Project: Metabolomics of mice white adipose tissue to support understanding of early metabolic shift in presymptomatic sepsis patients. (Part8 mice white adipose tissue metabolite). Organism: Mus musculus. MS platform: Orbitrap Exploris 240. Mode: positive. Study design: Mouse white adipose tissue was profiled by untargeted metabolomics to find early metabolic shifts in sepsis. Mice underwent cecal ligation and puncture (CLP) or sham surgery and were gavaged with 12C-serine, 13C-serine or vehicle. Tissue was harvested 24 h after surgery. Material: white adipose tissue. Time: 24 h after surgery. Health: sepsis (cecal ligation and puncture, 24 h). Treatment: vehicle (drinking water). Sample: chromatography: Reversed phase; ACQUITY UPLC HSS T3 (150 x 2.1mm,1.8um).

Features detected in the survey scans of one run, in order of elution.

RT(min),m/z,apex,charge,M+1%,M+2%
12.92,304.261,2.7e5,-,-,-
12.92,408.368,1.7e5,-,-,-
12.92,511.327,6.8e4,-,-,-
12.94,452.394,3.5e5,1,23,-
12.94,125.032,7.5e4,-,-,-
12.95,253.180,8.0e4,-,-,-
12.96,528.768,7.2e4,-,-,-
12.96,113.096,6.9e4,-,-,-
12.96,148.097,6.9e4,-,-,-
12.97,804.489,9.3e4,-,-,-
12.97,213.185,8.0e4,-,-,-
12.97,325.199,7.9e4,-,-,-
12.98,395.237,1.1e5,-,-,-
12.98,163.075,9.4e4,-,-,-
12.98,521.828,8.3e4,-,-,-
12.98,246.178,7.7e4,-,-,-
12.98,684.203,7.5e4,-,-,-
12.98,415.211,6.9e4,-,-,-
12.99,379.262,3.9e5,-,-,-
12.99,393.278,2.2e5,-,-,-
12.99,628.500,2.0e5,1,38,-
12.99,353.243,1.9e5,-,-,-
12.99,221.226,1.3e5,-,-,-
12.99,472.780,1.1e5,-,-,-
12.99,315.253,1.1e5,-,-,-
12.99,84.044,9.8e4,-,-,-
12.99,495.224,9.5e4,-,-,-
13.00,357.280,3.7e5,-,-,-
13.00,371.296,1.6e5,-,-,-
13.00,788.610,1.6e5,-,-,-
13.00,378.266,1.2e5,-,-,-
13.00,137.132,9.3e4,-,-,-
13.00,86.060,8.8e4,-,-,-
13.00,190.988,8.6e4,-,-,-
13.00,361.222,8.0e4,-,-,-
13.00,391.341,7.4e4,-,-,-
13.01,257.247,3.4e5,-,-,-
13.01,709.540,2.5e5,-,-,-
13.01,85.101,1.5e5,-,-,-
13.01,115.039,1.3e5,-,-,-
13.01,409.252,1.3e5,-,-,-
13.01,135.117,1.0e5,-,-,-
13.01,512.415,1.0e5,-,-,-
13.01,76.061,9.6e4,-,-,-
13.01,143.070,9.4e4,-,-,-
13.01,127.075,8.2e4,-,-,-
13.01,131.118,7.5e4,-,-,-
13.02,686.576,6.4e5,1,41,-
13.02,691.529,5.6e5,1,46,14
13.02,388.323,4.5e5,1,28,-
13.02,373.311,3.1e5,-,-,-
13.02,71.086,2.7e5,-,-,-
13.02,431.209,2.7e5,-,-,-
13.02,75.950,2.1e5,-,-,-
13.02,397.273,1.7e5,-,-,-
13.02,453.191,1.7e5,-,-,-
13.02,690.533,1.6e5,-,-,-
13.02,387.326,1.5e5,-,-,-
13.02,97.101,1.2e5,-,-,-
13.02,600.698,9.7e4,-,-,-
13.02,624.236,9.7e4,-,-,-
13.02,139.075,8.9e4,-,-,-
13.03,363.330,2.3e5,-,-,-
13.03,271.263,1.8e5,-,-,-
13.03,707.503,1.1e5,-,-,-
13.03,599.121,9.7e4,-,-,-
13.03,380.266,9.2e4,-,-,-
13.03,608.385,9.0e4,-,-,-
13.03,82.822,8.9e4,-,-,-
13.03,193.159,8.4e4,-,-,-
13.03,88.317,8.3e4,-,-,-
13.03,243.195,8.1e4,-,-,-
13.03,207.138,7.3e4,-,-,-
13.04,535.335,1.4e5,-,-,-
13.04,103.075,9.6e4,-,-,-
13.04,197.154,9.3e4,-,-,-
13.04,135.102,9.0e4,-,-,-
13.04,89.964,8.4e4,-,-,-
13.04,215.126,7.3e4,-,-,-
13.05,584.473,2.7e5,-,-,-
13.05,270.279,1.6e5,-,-,-
13.05,760.579,9.8e4,-,-,-
13.05,804.490,9.0e4,-,-,-
13.05,300.290,7.8e4,-,-,-
13.05,499.765,6.7e4,-,-,-
13.05,213.185,6.6e4,-,-,-
13.07,439.203,1.1e5,-,-,-
13.07,439.379,8.6e4,-,-,-
13.07,649.304,7.5e4,-,-,-
13.07,168.102,6.9e4,-,-,-
13.08,115.038,1.2e5,-,-,-
13.08,343.296,8.5e4,-,-,-
13.09,719.702,9.3e4,-,-,-
13.09,595.371,6.8e4,-,-,-
13.10,87.084,2.0e5,-,-,-
13.10,760.463,8.0e4,-,-,-
13.10,541.450,7.3e4,-,-,-
13.11,267.195,8.4e4,-,-,-
13.11,67.054,7.6e4,-,-,-
13.11,701.410,7.4e4,-,-,-
13.11,551.345,6.8e4,-,-,-
13.11,152.969,6.7e4,-,-,-
13.12,429.369,7.8e4,-,-,-
13.12,225.185,6.7e4,-,-,-
13.13,422.311,7.0e4,-,-,-
13.14,672.526,1.4e5,-,-,-
13.15,87.077,1.9e5,-,-,-
13.15,111.080,8.0e4,-,-,-
13.16,601.374,7.8e4,-,-,-
13.18,496.421,2.7e5,1,32,-
13.18,543.842,1.0e5,-,-,-
13.18,279.232,7.6e4,-,-,-
13.18,614.484,7.1e4,-,-,-
13.18,369.384,6.7e4,-,-,-
13.20,192.008,7.2e4,-,-,-
13.20,337.271,6.7e4,-,-,-
13.20,158.962,6.6e4,-,-,-
13.21,103.050,7.7e4,-,-,-
13.21,230.183,7.4e4,-,-,-
13.23,244.227,7.3e4,-,-,-
13.23,143.107,7.2e4,-,-,-
13.23,287.269,6.8e4,-,-,-
13.24,804.489,7.2e4,-,-,-
13.24,700.427,7.0e4,-,-,-
13.25,628.499,2.0e5,1,47,-
13.25,585.477,9.6e4,-,-,-
13.25,380.337,6.7e4,-,-,-
13.26,129.048,7.1e4,-,-,-
13.26,369.384,7.0e4,-,-,-
13.27,172.170,8.8e4,-,-,-
13.27,551.345,8.0e4,-,-,-
13.27,565.855,7.2e4,-,-,-
13.29,584.473,2.5e5,-,-,-
13.29,187.133,8.1e4,-,-,-
13.29,291.195,7.9e4,-,-,-
13.29,564.359,6.8e4,-,-,-
13.29,491.309,6.7e4,-,-,-
13.30,507.793,1.1e5,-,-,-
13.30,193.970,9.0e4,-,-,-
13.30,206.988,7.7e4,-,-,-
13.30,350.327,6.7e4,-,-,-
13.31,470.812,7.7e4,-,-,-
13.32,540.447,2.9e5,1,33,-
13.32,656.494,7.4e4,-,-,-
13.32,168.102,6.7e4,-,-,-
13.34,467.301,6.8e4,-,-,-
13.35,415.211,9.2e4,-,-,-
13.35,434.852,7.9e4,-,-,-
13.36,93.070,6.6e4,-,-,-
13.37,193.122,8.2e4,-,-,-
13.37,187.096,7.0e4,-,-,-
13.37,481.891,6.8e4,-,-,-
13.37,653.407,6.7e4,-,-,-
13.37,230.890,6.6e4,-,-,-
13.38,496.421,3.0e5,1,31,-
13.38,422.311,7.5e4,-,-,-
13.39,513.416,6.8e4,-,-,-
13.41,612.468,8.0e4,-,-,-
13.41,446.802,6.9e4,-,-,-
13.42,601.374,6.6e4,-,-,-
13.43,452.395,2.2e5,-,-,-
13.43,631.392,8.7e4,-,-,-
13.43,98.079,8.1e4,-,-,-
13.43,150.112,6.6e4,-,-,-
13.44,477.301,8.0e4,-,-,-
13.47,489.315,8.3e4,-,-,-
13.47,453.398,6.7e4,-,-,-
13.48,684.203,7.2e4,-,-,-
13.48,811.603,6.6e4,-,-,-
13.50,300.290,7.1e4,-,-,-
13.52,257.247,7.2e4,-,-,-
13.52,197.117,7.1e4,-,-,-
13.53,568.442,1.2e5,-,-,-
13.53,543.842,7.6e4,-,-,-
13.53,528.768,6.6e4,-,-,-
13.54,427.391,2.1e5,-,-,-
13.54,518.812,6.9e4,-,-,-
13.55,73.969,7.1e4,-,-,-
13.55,439.379,7.0e4,-,-,-
13.56,303.289,1.4e5,-,-,-
13.56,512.416,8.1e4,-,-,-
13.58,524.415,1.1e5,-,-,-
13.58,155.047,7.4e4,-,-,-
13.58,193.159,6.8e4,-,-,-
13.60,183.174,8.1e4,-,-,-
13.60,350.327,6.8e4,-,-,-
13.61,694.496,9.7e4,-,-,-
13.61,380.301,8.7e4,-,-,-
13.61,369.384,7.7e4,-,-,-
13.64,491.309,7.7e4,-,-,-
13.65,187.133,6.8e4,-,-,-
13.66,150.112,7.3e4,-,-,-
13.67,521.773,9.1e4,-,-,-
13.67,88.022,7.2e4,-,-,-
13.68,716.553,7.8e4,-,-,-
13.68,448.350,7.0e4,-,-,-
13.68,148.977,6.8e4,-,-,-
13.68,470.812,6.7e4,-,-,-
13.68,608.386,6.6e4,-,-,-
13.69,215.126,7.4e4,-,-,-
